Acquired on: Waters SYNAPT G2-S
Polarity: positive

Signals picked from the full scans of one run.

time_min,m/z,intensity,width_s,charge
12.80,269.134,3.2e2,39,-
12.80,289.127,3.0e2,39,-
12.80,387.134,2.8e2,11,-
12.80,165.048,2.5e2,32,-
12.80,262.180,2.0e2,99,-
12.80,317.139,1.9e2,39,-
12.80,159.100,1.8e2,28,-
12.80,179.125,1.6e2,39,-
12.86,293.172,5.9e2,24,-
12.86,745.593,4.1e2,31,1
12.86,285.128,3.7e2,78,-
12.86,287.146,3.6e2,83,-
12.86,150.127,3.6e2,70,-
12.86,329.229,2.8e2,51,-
12.86,217.132,2.4e2,34,-
12.86,231.083,2.0e2,83,-
12.86,158.191,2.0e2,52,-
12.94,335.124,1.2e3,44,-
12.94,701.407,6.5e2,12,-
12.94,393.295,4.4e2,23,-
12.94,414.266,4.1e2,36,-
12.94,200.237,2.8e2,70,-
12.94,280.097,2.4e2,47,-
12.94,177.112,2.3e2,20,-
12.94,331.216,2.3e2,43,-
12.94,259.153,1.9e2,31,-
12.94,269.866,1.9e2,39,-
12.94,152.072,1.9e2,31,-
12.99,109.076,6.8e2,91,-
12.99,282.222,5.8e2,106,-
12.99,152.118,5.5e2,40,-
12.99,180.113,4.6e2,20,-
12.99,201.111,4.4e2,47,-
12.99,149.107,3.3e2,179,-
12.99,332.328,3.2e2,39,-
12.99,771.605,2.9e2,28,-
12.99,151.124,2.7e2,44,-
12.99,166.109,2.6e2,103,-
12.99,182.189,2.5e2,130,-
12.99,257.099,2.4e2,68,-
12.99,206.130,2.1e2,44,-
12.99,141.102,2.0e2,31,-
12.99,311.125,1.9e2,23,-
12.99,771.619,1.6e2,36,-
13.05,257.136,1.3e3,245,-
13.05,339.157,7.6e2,28,-
13.05,188.119,2.7e2,43,-
13.05,277.104,2.2e2,155,-
13.05,180.102,2.0e2,39,-
13.05,192.138,1.9e2,78,-
13.05,175.122,1.7e2,52,-
13.05,275.992,1.6e2,31,-
13.13,125.071,5.5e2,282,-
13.13,355.283,5.3e2,59,-
13.13,443.203,4.7e2,20,-
13.13,139.124,3.7e2,52,-
13.13,610.187,3.6e2,28,-
13.13,441.295,3.4e2,51,-
13.13,164.106,2.7e2,86,-
13.13,206.893,2.7e2,24,-
13.13,317.134,2.6e2,44,-
13.13,231.135,2.5e2,31,-
13.18,107.967,1.9e3,56,-
13.18,213.110,1.5e3,230,-
13.18,165.113,1.4e3,20,-
13.18,102.128,1.3e3,13,-
13.18,242.847,3.2e2,63,-
13.18,177.114,2.9e2,59,-
13.18,199.097,2.6e2,32,-
13.18,361.244,2.0e2,52,-
13.26,230.140,3.8e3,16,-
13.26,103.956,2.5e3,28,-
13.26,243.942,1.8e3,16,-
13.26,105.954,1.2e3,31,-
13.26,410.854,1.1e3,12,-
13.26,110.071,8.3e2,191,-
13.26,125.108,8.2e2,72,-
13.26,123.941,7.6e2,16,-
13.26,146.980,6.6e2,33,-
13.26,175.954,6.1e2,16,-
13.26,252.876,6.0e2,25,-
13.26,453.846,5.4e2,12,-
13.26,255.120,5.3e2,23,-
13.26,138.092,4.7e2,31,-
13.26,369.884,3.5e2,16,-
13.26,325.272,3.5e2,23,-
13.32,144.982,1.7e3,31,-
13.32,271.166,1.3e3,13,-
13.32,189.113,7.2e2,33,-
13.46,108.961,1.7e3,15,-
13.46,109.969,1.2e3,15,-
13.46,133.064,7.8e2,32,-
13.46,138.972,7.4e2,15,-
13.46,118.065,4.1e2,44,-
13.46,290.073,2.6e2,32,-
13.52,122.964,1.0e3,15,-
13.52,114.959,3.9e2,28,-
13.52,213.889,3.8e2,36,-
13.52,113.941,3.2e2,47,-
13.52,154.966,2.7e2,24,-
13.60,110.976,2.8e2,31,-
13.65,138.960,5.7e2,28,-
13.65,160.964,5.6e2,52,-
13.65,181.072,5.0e2,24,-
13.65,139.963,2.6e2,55,-
13.73,130.977,5.2e2,24,-
13.73,104.009,2.9e2,47,-
13.79,126.972,2.8e3,39,1
13.79,111.968,8.1e2,44,-
13.79,247.894,7.4e2,40,-
13.79,150.915,4.9e2,36,-
13.79,173.983,4.2e2,16,-
13.79,112.979,4.2e2,28,-
13.79,322.889,3.1e2,36,-
13.79,339.832,2.7e2,23,-
13.79,129.981,2.1e2,36,-
13.87,208.944,2.9e3,32,-
13.87,141.959,2.7e3,44,-
13.87,112.956,2.2e3,32,-
13.87,117.935,2.2e3,36,-
13.87,158.961,2.1e3,40,-
13.87,114.971,1.7e3,36,-
13.87,219.898,8.2e2,28,-
13.87,237.939,7.1e2,40,-
13.87,230.890,6.9e2,39,-
13.87,279.864,6.0e2,47,-
13.87,135.992,5.5e2,36,-
13.87,193.930,4.6e2,74,-
13.87,166.933,4.2e2,24,-
13.87,218.867,3.9e2,28,-
13.87,217.860,3.2e2,40,-
13.87,243.899,2.3e2,39,-
13.87,238.936,2.2e2,31,-
13.87,348.886,2.2e2,47,-
13.87,207.986,1.9e2,20,-
13.87,115.939,1.8e2,51,-
13.87,270.917,1.3e2,55,-
13.87,199.945,1.2e2,20,-
13.92,218.928,2.7e3,47,1
13.92,130.966,2.2e3,36,-
13.92,167.917,2.1e3,32,-
13.92,142.966,1.8e3,36,-
13.92,250.900,1.4e3,31,-
13.92,172.977,1.2e3,28,-
13.92,131.950,1.1e3,36,-
13.92,262.857,8.5e2,28,-
13.92,102.013,8.4e2,55,-
13.92,124.956,8.0e2,31,-
13.92,193.916,6.5e2,40,-
13.92,149.907,6.1e2,40,-
13.92,145.930,5.8e2,28,-
13.92,270.906,4.8e2,36,-
13.92,303.884,4.2e2,31,-
13.92,222.958,4.1e2,40,-
13.92,158.002,3.4e2,39,-
13.92,217.894,3.4e2,16,-
13.92,192.938,2.9e2,28,-
13.92,295.842,2.4e2,20,-
13.92,193.946,2.3e2,23,-
13.98,191.940,1.8e3,39,-
13.98,275.888,7.6e2,39,1
13.98,101.940,7.4e2,47,-
13.98,192.923,4.9e2,23,-
13.98,367.828,4.2e2,24,-
13.98,100.932,4.1e2,44,-
13.98,222.961,4.1e2,28,-
13.98,234.862,3.7e2,47,-
13.98,411.754,2.9e2,32,-
13.98,211.929,2.5e2,55,-
13.98,173.930,2.5e2,36,-
13.98,221.162,2.5e2,39,-
13.98,186.956,2.2e2,58,-
13.98,140.972,2.0e2,15,-
13.98,183.920,1.9e2,23,-
13.98,189.945,1.8e2,31,-
14.06,181.933,1.2e3,36,-
14.06,269.910,8.0e2,36,-
14.06,309.936,6.6e2,36,-
14.06,246.894,3.1e2,50,-
14.06,191.930,3.0e2,36,-
14.06,216.934,2.9e2,23,-
14.06,385.840,2.4e2,24,-
14.06,110.960,2.2e2,23,-
14.06,149.956,2.2e2,36,-
14.06,270.886,2.1e2,31,-
14.06,195.930,2.0e2,43,-
14.06,408.853,1.7e2,28,-
14.06,261.906,1.3e2,39,-
14.06,184.943,1.1e2,24,-
14.11,102.014,6.4e2,32,-
14.11,166.960,4.0e2,50,-
14.11,152.922,2.8e2,36,-
14.11,385.834,2.5e2,47,-
14.19,207.110,4.3e2,46,-
14.19,282.220,1.9e2,24,-
14.25,280.095,2.7e2,24,-
14.25,105.034,1.8e2,34,-
14.25,367.892,1.8e2,32,-
14.33,220.930,2.5e2,28,-
14.33,275.893,1.9e2,32,-
14.38,194.952,2.5e2,30,-
14.38,134.961,1.1e2,28,-
14.44,173.985,3.9e2,19,-
14.44,284.904,1.7e2,32,-
14.44,261.130,1.6e2,19,-
14.44,269.973,1.3e2,35,-
14.44,251.909,1.2e2,32,-
14.57,309.083,2.7e2,35,-
14.57,309.177,2.3e2,43,-
14.57,118.920,1.0e2,34,-
